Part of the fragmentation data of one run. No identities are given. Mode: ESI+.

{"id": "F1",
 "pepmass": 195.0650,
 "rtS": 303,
 "mz": [70.0253, 83.0224, 98.0260, 109.0065, 110.0385, 123.0113, 124.0810, 138.0373, 154.0469, 195.0647],
 "rel_int": [3, 9, 3, 6, 28, 12, 4, 100, 5, 28]}

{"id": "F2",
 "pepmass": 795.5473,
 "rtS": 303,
 "mz": [120.0485, 226.0944, 229.1340, 244.1094, 792.0067, 792.4343, 792.9390, 793.2202, 793.5236, 795.5471],
 "rel_int": [1, 1, 1, 1, 1, 1, 1, 1, 9, 100]}

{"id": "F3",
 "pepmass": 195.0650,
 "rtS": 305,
 "mz": [69.0056, 70.0257, 83.0233, 109.0071, 110.0378, 123.0113, 138.0373, 139.0405, 154.0464, 195.0647],
 "rel_int": [2, 2, 8, 5, 27, 13, 100, 6, 4, 26]}

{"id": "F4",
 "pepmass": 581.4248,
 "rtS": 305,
 "mz": [70.0258, 99.0453, 110.0391, 115.0435, 143.0503, 157.0958, 158.0995, 183.1268, 223.1330, 578.3880],
 "rel_int": [19, 46, 47, 25, 24, 100, 22, 23, 28, 20]}

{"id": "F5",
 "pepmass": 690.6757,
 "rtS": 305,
 "mz": [120.0492, 226.0985, 269.0910, 323.1588, 331.1486, 397.1573, 428.2072, 429.2090, 485.2336, 673.3422],
 "rel_int": [20, 18, 21, 19, 39, 22, 100, 31, 20, 18]}

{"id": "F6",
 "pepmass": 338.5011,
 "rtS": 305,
 "mz": [70.0250, 84.0440, 110.0386, 111.0422, 120.0501, 129.0728, 130.0563, 147.0848, 240.1159, 244.1482],
 "rel_int": [29, 26, 100, 15, 19, 25, 13, 22, 14, 52]}

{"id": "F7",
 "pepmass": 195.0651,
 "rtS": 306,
 "mz": [70.0256, 83.0230, 98.0257, 109.0063, 110.0386, 123.0112, 138.0372, 139.0398, 154.0475, 195.0641],
 "rel_int": [2, 9, 3, 4, 22, 18, 100, 6, 3, 27]}

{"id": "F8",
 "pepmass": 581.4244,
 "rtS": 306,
 "mz": [97.0293, 99.0455, 110.0379, 136.0456, 155.0559, 157.0963, 183.1243, 211.1243, 224.1398, 251.1335],
 "rel_int": [38, 51, 81, 36, 43, 100, 75, 37, 39, 30]}

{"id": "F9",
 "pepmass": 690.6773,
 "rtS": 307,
 "mz": [120.0491, 212.1207, 226.0988, 229.1355, 269.0904, 323.1577, 331.1485, 428.2055, 429.2090, 673.3396],
 "rel_int": [28, 20, 24, 17, 26, 27, 48, 100, 28, 18]}

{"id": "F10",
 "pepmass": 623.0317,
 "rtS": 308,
 "mz": [331.9423, 393.9609, 413.9698, 415.9639, 455.9812, 475.9891, 477.9844, 540.0034, 558.0154, 623.0317],
 "rel_int": [12, 24, 15, 12, 21, 26, 38, 100, 35, 81]}

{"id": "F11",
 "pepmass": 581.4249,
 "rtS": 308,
 "mz": [89.0228, 120.0514, 129.0708, 133.0572, 157.0932, 177.0874, 183.1272, 211.1235, 224.1381, 578.3627],
 "rel_int": [65, 58, 58, 66, 68, 60, 100, 57, 67, 62]}

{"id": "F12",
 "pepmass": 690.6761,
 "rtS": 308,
 "mz": [120.0488, 269.0911, 323.1588, 331.1495, 380.1596, 397.1563, 428.2068, 429.2081, 673.3394, 682.3528],
 "rel_int": [27, 21, 27, 46, 20, 23, 100, 27, 22, 21]}

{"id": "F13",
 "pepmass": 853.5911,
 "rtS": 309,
 "mz": [851.5402, 853.5909],
 "rel_int": [1, 100]}

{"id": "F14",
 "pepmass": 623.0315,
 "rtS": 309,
 "mz": [331.9411, 393.9613, 413.9688, 415.9648, 455.9812, 475.9889, 477.9840, 540.0026, 558.0132, 623.0312],
 "rel_int": [12, 19, 19, 13, 19, 22, 36, 100, 34, 79]}

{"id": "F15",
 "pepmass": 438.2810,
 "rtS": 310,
 "mz": [86.0223, 110.0392, 116.0397, 129.0714, 203.0863, 211.1216, 222.9457, 229.1359, 435.2698, 438.2816],
 "rel_int": [2, 3, 2, 4, 3, 2, 3, 3, 3, 100]}

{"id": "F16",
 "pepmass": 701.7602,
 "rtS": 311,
 "mz": [89.0237, 133.0564, 144.0489, 166.0647, 177.0873, 188.0790, 672.0705, 672.4083, 672.7404, 701.7586],
 "rel_int": [3, 9, 5, 5, 5, 3, 5, 5, 3, 100]}

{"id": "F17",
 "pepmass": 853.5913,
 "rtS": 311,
 "mz": [851.5435, 853.5909],
 "rel_int": [3, 100]}

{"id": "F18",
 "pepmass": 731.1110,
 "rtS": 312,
 "mz": [89.0241, 133.0559, 177.0879, 686.7456, 687.0798, 687.4147, 701.4263, 701.7588, 702.0920, 731.1091],
 "rel_int": [6, 10, 8, 7, 9, 6, 10, 8, 6, 100]}

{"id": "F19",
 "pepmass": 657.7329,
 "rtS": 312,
 "mz": [89.0236, 133.0565, 144.0496, 166.0636, 177.0873, 244.1102, 341.1715, 628.0435, 628.3811, 657.7307],
 "rel_int": [6, 7, 5, 4, 6, 4, 6, 5, 6, 100]}

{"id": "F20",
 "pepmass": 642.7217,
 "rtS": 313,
 "mz": [89.0234, 133.0558, 144.0477, 166.0642, 177.0879, 314.1564, 428.2075, 613.3720, 613.7007, 642.7220],
 "rel_int": [5, 10, 5, 4, 5, 3, 4, 6, 4, 100]}

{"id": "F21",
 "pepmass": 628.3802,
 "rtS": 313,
 "mz": [89.0242, 133.0561, 144.0480, 166.0650, 177.0866, 188.0795, 221.1168, 598.6901, 599.0273, 628.3809],
 "rel_int": [5, 7, 4, 3, 5, 3, 2, 4, 4, 100]}

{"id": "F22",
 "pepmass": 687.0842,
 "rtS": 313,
 "mz": [89.0238, 133.0561, 144.0486, 166.0630, 177.0868, 331.1490, 428.2078, 657.3913, 657.7303, 687.0823],
 "rel_int": [4, 8, 5, 5, 4, 5, 12, 5, 6, 100]}

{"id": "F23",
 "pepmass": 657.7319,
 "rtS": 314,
 "mz": [89.0228, 133.0559, 157.0956, 177.0872, 188.0790, 244.1102, 341.1702, 628.0438, 628.3773, 657.7315],
 "rel_int": [5, 6, 5, 4, 4, 6, 10, 5, 4, 100]}

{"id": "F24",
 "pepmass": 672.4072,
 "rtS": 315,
 "mz": [89.0233, 133.0572, 166.0639, 177.0889, 188.0796, 628.0441, 642.7215, 643.0580, 643.3907, 672.4066],
 "rel_int": [4, 10, 7, 4, 4, 5, 8, 6, 4, 100]}

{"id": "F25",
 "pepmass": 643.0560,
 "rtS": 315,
 "mz": [89.0230, 133.0562, 144.0489, 157.0959, 177.0872, 314.1568, 428.2041, 613.3716, 613.7044, 643.0549],
 "rel_int": [4, 9, 5, 7, 5, 4, 6, 4, 4, 100]}

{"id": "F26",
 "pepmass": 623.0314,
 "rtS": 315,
 "mz": [393.9611, 413.9684, 415.9642, 455.9818, 475.9879, 477.9843, 540.0033, 541.0064, 558.0146, 623.0311],
 "rel_int": [24, 18, 12, 20, 20, 40, 100, 11, 35, 83]}

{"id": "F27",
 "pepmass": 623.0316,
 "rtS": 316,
 "mz": [331.9415, 393.9616, 413.9698, 415.9644, 455.9818, 475.9877, 477.9839, 540.0031, 558.0144, 623.0303],
 "rel_int": [14, 24, 17, 13, 19, 23, 39, 100, 36, 89]}

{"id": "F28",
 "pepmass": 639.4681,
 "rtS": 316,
 "mz": [99.0457, 115.0445, 133.0569, 157.0947, 177.0866, 314.1563, 613.3696, 613.7017, 635.9034, 636.3981],
 "rel_int": [31, 26, 47, 100, 25, 29, 37, 25, 30, 49]}

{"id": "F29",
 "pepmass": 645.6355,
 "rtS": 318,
 "mz": [428.2079, 612.6095, 623.6175, 642.3869, 642.7209, 642.8883, 643.0538, 643.4038, 643.9143, 645.6346],
 "rel_int": [31, 27, 24, 38, 40, 36, 53, 73, 46, 100]}

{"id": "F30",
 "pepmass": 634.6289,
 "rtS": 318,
 "mz": [133.0568, 144.0490, 166.0633, 601.3548, 601.6025, 612.3576, 612.6141, 623.3727, 631.3659, 634.6282],
 "rel_int": [15, 11, 11, 14, 12, 12, 23, 11, 10, 100]}

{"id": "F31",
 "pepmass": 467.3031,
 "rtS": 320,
 "mz": [70.0248, 84.0449, 110.0383, 120.0487, 174.0684, 210.2041, 229.1344, 309.2792, 467.3027],
 "rel_int": [1, 1, 1, 1, 1, 1, 1, 1, 100]}

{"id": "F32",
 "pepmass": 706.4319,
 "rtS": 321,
 "mz": [89.0237, 133.0565, 144.0489, 166.0641, 177.0875, 188.0802, 676.7442, 677.0781, 677.4122, 706.4302],
 "rel_int": [4, 7, 4, 5, 4, 3, 3, 3, 2, 100]}

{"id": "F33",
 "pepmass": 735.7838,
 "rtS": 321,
 "mz": [89.0238, 133.0567, 177.0879, 691.4190, 691.7551, 692.0912, 706.0955, 706.4293, 706.7672, 735.7819],
 "rel_int": [6, 9, 6, 10, 9, 6, 9, 8, 7, 100]}

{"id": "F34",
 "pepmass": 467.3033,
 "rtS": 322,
 "mz": [120.0498, 129.0710, 133.0563, 196.1831, 210.2007, 252.2467, 355.2859, 464.2872, 464.7967, 467.3026],
 "rel_int": [1, 1, 1, 1, 1, 1, 2, 1, 1, 100]}

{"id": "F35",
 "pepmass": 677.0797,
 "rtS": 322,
 "mz": [89.0232, 133.0563, 144.0488, 166.0638, 177.0872, 633.0508, 647.3932, 647.7275, 648.0646, 677.0791],
 "rel_int": [4, 7, 4, 3, 4, 2, 5, 7, 3, 100]}

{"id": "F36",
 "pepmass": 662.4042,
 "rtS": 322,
 "mz": [89.0234, 133.0565, 144.0489, 166.0641, 177.0877, 341.1697, 632.7165, 633.0515, 659.4344, 662.4039],
 "rel_int": [4, 6, 4, 3, 4, 3, 4, 4, 4, 100]}

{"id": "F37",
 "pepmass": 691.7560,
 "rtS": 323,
 "mz": [133.0563, 166.0647, 177.0880, 428.2069, 647.3943, 647.7279, 662.0706, 662.4014, 662.7368, 691.7550],
 "rel_int": [7, 4, 4, 5, 6, 5, 6, 7, 5, 100]}

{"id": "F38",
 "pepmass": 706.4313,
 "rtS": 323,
 "mz": [89.0235, 133.0559, 166.0644, 662.0681, 662.4043, 662.7408, 676.7442, 677.0794, 677.4133, 706.4305],
 "rel_int": [4, 6, 4, 7, 7, 4, 8, 5, 5, 100]}

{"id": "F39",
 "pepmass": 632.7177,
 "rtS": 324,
 "mz": [89.0233, 133.0563, 144.0481, 166.0644, 177.0871, 603.3689, 603.7003, 604.0358, 630.7041, 632.7170],
 "rel_int": [5, 9, 5, 3, 5, 5, 4, 2, 3, 100]}

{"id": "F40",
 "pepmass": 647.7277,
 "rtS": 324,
 "mz": [89.0232, 133.0565, 144.0491, 166.0634, 177.0883, 603.3666, 618.0419, 618.3781, 645.3790, 647.7272],
 "rel_int": [5, 8, 4, 4, 4, 3, 4, 5, 3, 100]}

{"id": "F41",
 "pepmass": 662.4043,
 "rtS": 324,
 "mz": [89.0231, 133.0558, 144.0487, 177.0879, 244.1103, 341.1694, 632.7188, 633.0500, 659.4334, 662.4031],
 "rel_int": [4, 7, 4, 4, 5, 5, 6, 5, 6, 100]}

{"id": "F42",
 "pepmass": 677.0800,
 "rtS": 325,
 "mz": [133.0564, 144.0487, 166.0646, 177.0870, 632.7137, 633.0513, 647.3923, 647.7310, 648.0628, 677.0782],
 "rel_int": [5, 4, 3, 5, 4, 4, 5, 6, 3, 100]}

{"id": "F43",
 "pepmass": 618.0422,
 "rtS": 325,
 "mz": [133.0572, 177.0867, 393.9604, 415.9649, 475.9888, 477.9842, 540.0031, 558.0149, 588.6895, 618.0413],
 "rel_int": [7, 5, 7, 5, 6, 17, 54, 14, 6, 100]}

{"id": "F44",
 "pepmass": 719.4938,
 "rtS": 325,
 "mz": [662.0701, 677.4432, 691.4179, 715.9365, 716.4561, 716.9667, 717.4537, 717.9537, 719.4938],
 "rel_int": [1, 1, 1, 1, 1, 1, 1, 1, 100]}

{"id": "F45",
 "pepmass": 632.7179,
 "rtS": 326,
 "mz": [89.0228, 133.0564, 166.0647, 177.0869, 603.3607, 603.7009, 604.0323, 629.4149, 630.0264, 632.7159],
 "rel_int": [3, 8, 3, 5, 4, 4, 3, 2, 2, 100]}

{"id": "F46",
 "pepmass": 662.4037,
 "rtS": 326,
 "mz": [244.1118, 341.1714, 632.7151, 633.0498, 659.8945, 660.1440, 660.3923, 660.6470, 660.8914, 662.4015],
 "rel_int": [9, 10, 8, 7, 8, 13, 17, 6, 6, 100]}

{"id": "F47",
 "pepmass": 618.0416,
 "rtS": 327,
 "mz": [133.0559, 393.9616, 415.9635, 455.9802, 475.9883, 477.9838, 540.0024, 558.0128, 616.3639, 618.0404],
 "rel_int": [8, 10, 7, 10, 10, 20, 72, 21, 14, 100]}

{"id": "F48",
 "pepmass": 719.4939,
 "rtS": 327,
 "mz": [677.4460, 717.4523, 717.9528, 719.4937],
 "rel_int": [1, 1, 1, 100]}

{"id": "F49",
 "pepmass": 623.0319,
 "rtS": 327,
 "mz": [331.9414, 393.9613, 413.9695, 415.9650, 455.9823, 475.9889, 477.9841, 540.0030, 558.0143, 623.0318],
 "rel_int": [15, 27, 13, 11, 20, 24, 41, 100, 32, 86]}

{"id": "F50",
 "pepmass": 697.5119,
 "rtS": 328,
 "mz": [99.0453, 115.0434, 157.0952, 676.7441, 677.0853, 693.9201, 694.4519, 694.9416, 695.4400, 695.9388],
 "rel_int": [15, 21, 56, 18, 13, 17, 36, 22, 100, 73]}

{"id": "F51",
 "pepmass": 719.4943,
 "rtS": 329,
 "mz": [677.4443, 717.4525, 717.9576, 719.4935],
 "rel_int": [1, 1, 1, 100]}

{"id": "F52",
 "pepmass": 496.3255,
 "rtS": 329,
 "mz": [110.0396, 117.0587, 496.3246],
 "rel_int": [1, 1, 100]}

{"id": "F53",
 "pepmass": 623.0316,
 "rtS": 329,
 "mz": [331.9419, 393.9617, 413.9696, 415.9655, 455.9815, 475.9890, 477.9846, 540.0027, 558.0151, 623.0312],
 "rel_int": [11, 25, 14, 13, 20, 23, 45, 100, 35, 88]}

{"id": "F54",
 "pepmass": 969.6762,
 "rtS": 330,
 "mz": [967.6270, 969.6758],
 "rel_int": [2, 100]}

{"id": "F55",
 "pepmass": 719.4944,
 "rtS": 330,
 "mz": [89.0234, 133.0570, 177.0878, 696.0879, 696.4225, 696.7590, 697.0925, 717.4587, 717.9521, 719.4940],
 "rel_int": [1, 1, 1, 2, 2, 1, 1, 2, 1, 100]}

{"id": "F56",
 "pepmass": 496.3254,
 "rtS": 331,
 "mz": [495.2964, 495.8061, 496.3249, 496.3974],
 "rel_int": [2, 1, 100, 1]}

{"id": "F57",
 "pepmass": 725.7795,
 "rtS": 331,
 "mz": [89.0240, 133.0563, 144.0484, 166.0637, 177.0869, 696.4291, 722.5062, 723.4692, 723.9682, 725.7774],
 "rel_int": [4, 6, 4, 4, 4, 4, 4, 8, 5, 100]}

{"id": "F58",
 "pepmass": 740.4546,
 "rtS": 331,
 "mz": [89.0222, 133.0557, 177.0894, 696.0916, 696.4286, 710.7679, 711.1015, 711.4315, 737.4702, 740.4541],
 "rel_int": [4, 5, 4, 8, 8, 6, 7, 5, 5, 100]}

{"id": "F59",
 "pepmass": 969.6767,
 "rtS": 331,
 "mz": [133.0563, 966.6102, 967.1172, 967.6207, 969.6762],
 "rel_int": [1, 2, 2, 2, 100]}

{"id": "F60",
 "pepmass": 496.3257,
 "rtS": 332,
 "mz": [117.0595, 175.1063, 389.2416, 496.3251],
 "rel_int": [1, 1, 1, 100]}

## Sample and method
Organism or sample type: Paenibacillus
Mass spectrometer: impact HD
Preparation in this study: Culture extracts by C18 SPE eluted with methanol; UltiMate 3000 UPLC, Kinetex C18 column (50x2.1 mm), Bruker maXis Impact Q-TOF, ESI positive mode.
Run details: medium: BHI; time: 48 h; material: bacterial culture extract
Data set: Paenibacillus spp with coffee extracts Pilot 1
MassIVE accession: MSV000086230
